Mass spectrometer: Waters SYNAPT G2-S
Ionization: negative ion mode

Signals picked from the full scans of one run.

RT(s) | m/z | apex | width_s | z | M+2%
268 | 475.218 | 1.0e3 | 28 | - | -
268 | 175.074 | 9.8e2 | 28 | - | -
268 | 419.192 | 2.3e2 | 37 | - | -
272 | 135.045 | 8.0e2 | 25 | - | -
272 | 339.144 | 6.5e2 | 21 | - | -
272 | 199.134 | 3.3e2 | 24 | - | -
276 | 367.137 | 1.3e3 | 28 | - | -
276 | 277.165 | 1.2e3 | 32 | - | -
276 | 565.228 | 1.1e3 | 20 | - | -
276 | 259.028 | 8.3e2 | 45 | - | -
276 | 359.081 | 6.4e2 | 33 | - | -
276 | 437.144 | 2.6e2 | 52 | - | -
281 | 295.117 | 7.8e2 | 32 | - | -
281 | 209.119 | 5.5e2 | 32 | - | -
281 | 423.167 | 4.7e2 | 60 | - | -
281 | 505.102 | 4.0e2 | 25 | - | -
284 | 285.079 | 6.3e2 | 25 | - | -
284 | 337.127 | 5.2e2 | 28 | - | -
284 | 491.151 | 3.8e2 | 32 | - | -
284 | 249.113 | 3.8e2 | 40 | - | -
289 | 389.184 | 1.5e3 | 12 | - | -
289 | 269.101 | 1.0e3 | 40 | - | -
289 | 146.961 | 7.1e2 | 25 | - | -
289 | 469.173 | 4.1e2 | 44 | - | -
293 | 497.097 | 1.6e3 | 24 | - | -
293 | 485.073 | 1.5e3 | 37 | - | -
293 | 405.114 | 1.4e3 | 12 | - | -
293 | 519.147 | 4.7e2 | 20 | - | -
296 | 217.050 | 4.9e2 | 12 | - | -
296 | 207.931 | 4.7e2 | 85 | - | -
296 | 102.956 | 3.6e2 | 40 | - | -
301 | 235.926 | 1.3e3 | 65 | - | -
301 | 137.097 | 1.2e3 | 37 | - | -
301 | 243.880 | 6.5e2 | 151 | - | -
301 | 262.111 | 4.6e2 | 24 | - | -
301 | 191.034 | 3.7e2 | 28 | - | -
301 | 357.055 | 2.6e2 | 25 | - | -
301 | 435.127 | 1.9e2 | 15 | - | -
304 | 253.106 | 1.3e3 | 20 | - | -
304 | 279.124 | 9.4e2 | 17 | - | -
304 | 543.099 | 9.0e2 | 17 | - | -
304 | 486.077 | 8.2e2 | 33 | - | -
304 | 397.859 | 3.3e2 | 89 | - | -
304 | 252.019 | 2.4e2 | 28 | - | -
309 | 195.913 | 8.2e2 | 110 | - | -
309 | 469.070 | 5.1e2 | 21 | - | -
309 | 831.414 | 3.7e2 | 24 | - | -
309 | 378.917 | 3.4e2 | 28 | - | -
309 | 282.991 | 3.2e2 | 50 | - | -
309 | 446.905 | 1.7e2 | 21 | - | -
313 | 393.081 | 1.5e3 | 20 | - | -
313 | 333.093 | 1.5e3 | 25 | - | -
313 | 301.071 | 6.6e2 | 37 | - | -
313 | 481.133 | 6.1e2 | 23 | - | -
313 | 254.918 | 3.2e2 | 57 | - | -
313 | 365.885 | 1.8e2 | 15 | - | -
318 | 403.160 | 1.2e3 | 20 | - | -
318 | 413.218 | 1.0e3 | 33 | - | -
318 | 497.239 | 7.6e2 | 32 | - | -
318 | 485.299 | 6.9e2 | 37 | - | -
321 | 375.877 | 5.2e2 | 37 | - | -
321 | 167.918 | 3.9e2 | 44 | - | -
321 | 304.914 | 3.1e2 | 57 | - | -
324 | 130.967 | 1.5e3 | 85 | - | -
324 | 297.136 | 1.4e3 | 24 | - | -
324 | 248.960 | 1.4e3 | 48 | - | -
324 | 471.148 | 1.3e3 | 12 | - | -
324 | 289.885 | 6.7e2 | 162 | - | -
324 | 384.936 | 4.6e2 | 25 | - | -
324 | 254.927 | 3.4e2 | 45 | - | -
324 | 317.881 | 3.3e2 | 53 | - | -
324 | 407.850 | 3.0e2 | 25 | - | -
324 | 271.874 | 2.5e2 | 33 | - | -
324 | 143.935 | 2.4e2 | 25 | - | -
329 | 381.119 | 1.3e3 | 28 | - | -
329 | 180.973 | 8.7e2 | 45 | - | -
329 | 316.948 | 8.4e2 | 60 | - | -
329 | 205.088 | 7.7e2 | 12 | - | -
329 | 151.923 | 6.5e2 | 131 | - | -
329 | 265.145 | 4.9e2 | 80 | - | -
329 | 353.034 | 4.3e2 | 20 | - | -
329 | 385.169 | 3.8e2 | 17 | - | -
329 | 310.931 | 3.7e2 | 69 | - | -
329 | 121.030 | 3.6e2 | 37 | - | -
329 | 339.868 | 3.3e2 | 57 | - | -
329 | 197.118 | 3.1e2 | 32 | - | -
329 | 157.013 | 2.7e2 | 37 | - | -
333 | 289.067 | 8.8e2 | 40 | - | -
333 | 219.065 | 8.4e2 | 40 | - | -
333 | 101.941 | 8.1e2 | 99 | - | -
333 | 477.175 | 7.2e2 | 17 | - | -
333 | 479.193 | 7.1e2 | 13 | - | -
333 | 146.962 | 7.0e2 | 77 | - | -
333 | 194.906 | 3.8e2 | 65 | - | -
333 | 443.159 | 2.7e2 | 40 | - | -
341 | 267.124 | 1.3e3 | 20 | - | -
341 | 423.128 | 1.1e3 | 29 | - | -
341 | 430.177 | 5.3e2 | 20 | - | -
346 | 397.150 | 1.3e3 | 29 | - | -
346 | 353.089 | 1.3e3 | 29 | - | -
349 | 385.112 | 1.3e3 | 24 | - | -
349 | 453.139 | 1.3e3 | 61 | - | -
349 | 477.137 | 1.0e3 | 37 | - | -
349 | 273.134 | 6.8e2 | 40 | - | -
349 | 361.186 | 6.7e2 | 41 | - | -
353 | 207.067 | 1.2e3 | 33 | - | -
353 | 494.170 | 5.4e2 | 34 | - | -
353 | 497.169 | 4.2e2 | 40 | - | -
358 | 461.202 | 1.5e3 | 24 | - | -
358 | 413.144 | 1.5e3 | 37 | - | -
358 | 349.152 | 1.4e3 | 17 | - | -
358 | 325.129 | 1.1e3 | 24 | - | -
358 | 435.223 | 1.1e3 | 34 | - | -
366 | 139.113 | 1.2e3 | 25 | - | -
370 | 284.151 | 1.3e3 | 13 | - | -
370 | 469.170 | 1.0e3 | 58 | - | -
370 | 327.181 | 6.0e2 | 32 | - | -
370 | 491.153 | 5.0e2 | 36 | - | -
375 | 375.202 | 1.4e3 | 41 | - | -
375 | 233.080 | 1.3e3 | 25 | - | -
375 | 239.093 | 9.1e2 | 21 | - | -
375 | 449.145 | 7.6e2 | 17 | - | -
378 | 389.218 | 1.4e3 | 38 | - | -
378 | 285.170 | 1.3e3 | 29 | - | -
378 | 479.225 | 1.0e3 | 42 | - | -
378 | 199.135 | 6.5e2 | 38 | - | -
382 | 229.145 | 1.4e3 | 29 | - | -
382 | 535.312 | 1.4e3 | 29 | - | -
382 | 345.538 | 1.2e3 | 78 | - | -
382 | 271.121 | 1.1e3 | 38 | - | -
382 | 472.224 | 1.1e3 | 24 | - | -
382 | 209.118 | 1.1e3 | 33 | - | -
382 | 547.276 | 6.5e2 | 38 | - | -
387 | 809.397 | 1.3e3 | 34 | - | -
387 | 423.166 | 1.3e3 | 67 | - | -
387 | 295.155 | 1.2e3 | 50 | - | -
387 | 435.164 | 5.9e2 | 42 | - | -
390 | 523.217 | 1.5e3 | 17 | - | -
390 | 545.260 | 1.3e3 | 45 | - | -
390 | 325.166 | 1.2e3 | 34 | - | -
390 | 297.171 | 1.1e3 | 67 | - | -
390 | 286.167 | 1.0e3 | 42 | - | -
390 | 469.207 | 7.6e2 | 70 | - | -
390 | 385.187 | 7.0e2 | 17 | - | -
390 | 287.186 | 6.6e2 | 29 | - | -
390 | 525.198 | 6.5e2 | 38 | - | -
395 | 247.096 | 1.6e3 | 17 | - | -
395 | 373.186 | 1.5e3 | 50 | - | -
395 | 415.233 | 1.4e3 | 42 | - | -
395 | 103.004 | 9.4e2 | 70 | - | -
395 | 325.202 | 8.8e2 | 42 | - | -
395 | 471.260 | 8.8e2 | 29 | - | -
395 | 481.171 | 7.6e2 | 36 | - | -
395 | 385.223 | 6.3e2 | 70 | - | -
399 | 367.213 | 1.5e3 | 29 | - | -
399 | 427.233 | 1.5e3 | 50 | - | -
399 | 269.176 | 1.5e3 | 50 | - | -
399 | 255.160 | 1.4e3 | 50 | - | -
399 | 475.257 | 1.2e3 | 46 | - | -
399 | 343.214 | 1.1e3 | 22 | - | -
399 | 403.234 | 7.5e2 | 49 | - | -
399 | 425.217 | 5.3e2 | 41 | - | -
404 | 346.168 | 1.3e3 | 41 | - | -
404 | 312.182 | 1.1e3 | 21 | - | -
404 | 461.184 | 1.0e3 | 41 | - | -
404 | 553.264 | 9.7e2 | 41 | - | -
404 | 566.272 | 9.1e2 | 42 | - | -
404 | 485.275 | 8.9e2 | 42 | - | -
404 | 437.217 | 7.8e2 | 33 | - | -
404 | 465.176 | 6.7e2 | 45 | - | -
407 | 267.161 | 1.0e3 | 92 | - | -
407 | 474.239 | 1.0e3 | 29 | - | -
407 | 501.271 | 9.4e2 | 54 | - | -
407 | 519.318 | 7.9e2 | 29 | - | -
407 | 503.286 | 4.8e2 | 58 | - | -
411 | 497.276 | 1.3e3 | 49 | - | -
411 | 451.196 | 1.3e3 | 34 | - | -
411 | 327.182 | 8.1e2 | 21 | - | -
411 | 239.129 | 8.1e2 | 38 | - | -
411 | 371.244 | 6.7e2 | 78 | - | -
411 | 365.161 | 4.7e2 | 29 | - | -
416 | 453.249 | 1.5e3 | 58 | - | -
416 | 232.059 | 1.5e3 | 21 | - | -
416 | 514.273 | 1.3e3 | 29 | - | -
416 | 329.197 | 1.1e3 | 70 | - | -
416 | 451.233 | 8.3e2 | 46 | - | -
416 | 417.249 | 8.1e2 | 44 | - | -
416 | 313.203 | 7.4e2 | 34 | - | -
416 | 517.206 | 7.2e2 | 34 | - | -
416 | 497.237 | 7.0e2 | 87 | - | -
416 | 283.191 | 4.9e2 | 29 | - | -
419 | 429.249 | 1.4e3 | 46 | - | -
419 | 489.232 | 1.4e3 | 24 | - | -
419 | 453.212 | 1.3e3 | 29 | - | -
419 | 495.260 | 1.1e3 | 54 | - | -
419 | 351.217 | 1.0e3 | 41 | - | -
419 | 439.232 | 9.0e2 | 62 | - | -
419 | 355.176 | 8.8e2 | 24 | - | -
419 | 475.290 | 6.8e2 | 24 | - | -
419 | 543.279 | 4.1e2 | 29 | - | -
